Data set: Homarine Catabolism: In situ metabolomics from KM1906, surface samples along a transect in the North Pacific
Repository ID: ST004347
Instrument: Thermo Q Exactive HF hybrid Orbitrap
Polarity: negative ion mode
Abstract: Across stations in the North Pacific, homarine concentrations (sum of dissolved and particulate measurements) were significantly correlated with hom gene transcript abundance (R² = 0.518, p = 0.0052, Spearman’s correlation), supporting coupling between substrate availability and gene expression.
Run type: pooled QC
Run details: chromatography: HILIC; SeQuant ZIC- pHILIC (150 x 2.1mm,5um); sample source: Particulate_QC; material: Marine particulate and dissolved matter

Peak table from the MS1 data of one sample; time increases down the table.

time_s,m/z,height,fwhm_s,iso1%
793,67.029,1.2e5,16,-
793,161.082,8.5e4,9,-
793,264.943,7.1e4,11,-
793,212.240,7.0e4,8,-
793,95.975,5.2e4,10,-
793,173.977,5.1e4,21,-
794,66.009,2.6e5,7,-
794,177.078,1.6e5,9,-
794,108.019,1.6e5,18,-
794,202.073,1.5e5,18,-
794,137.035,1.3e5,10,-
794,123.019,6.9e4,7,-
794,84.019,6.1e4,10,-
794,100.039,6.0e4,27,-
795,192.972,2.2e5,104,-
795,135.982,9.1e4,55,-
795,227.058,7.0e4,27,-
795,134.017,6.8e4,18,-
795,187.097,4.9e4,4,-
796,103.003,3.8e5,32,-
796,98.024,1.7e5,50,-
796,146.071,1.4e5,20,-
796,94.004,1.0e5,8,-
796,135.055,9.5e4,8,-
796,134.071,9.2e4,20,-
796,164.046,8.7e4,11,-
796,225.089,7.0e4,6,-
796,110.043,7.0e4,29,-
796,228.088,6.3e4,5,-
796,150.950,6.2e4,9,-
796,138.030,6.1e4,9,-
796,193.073,5.9e4,8,-
796,157.997,5.7e4,21,-
796,120.019,5.3e4,6,-
797,93.008,1.4e5,15,-
797,227.017,8.8e4,16,-
797,249.970,7.2e4,30,-
797,346.872,5.7e4,7,-
798,65.013,3.9e5,9,-
798,105.045,3.7e5,9,-
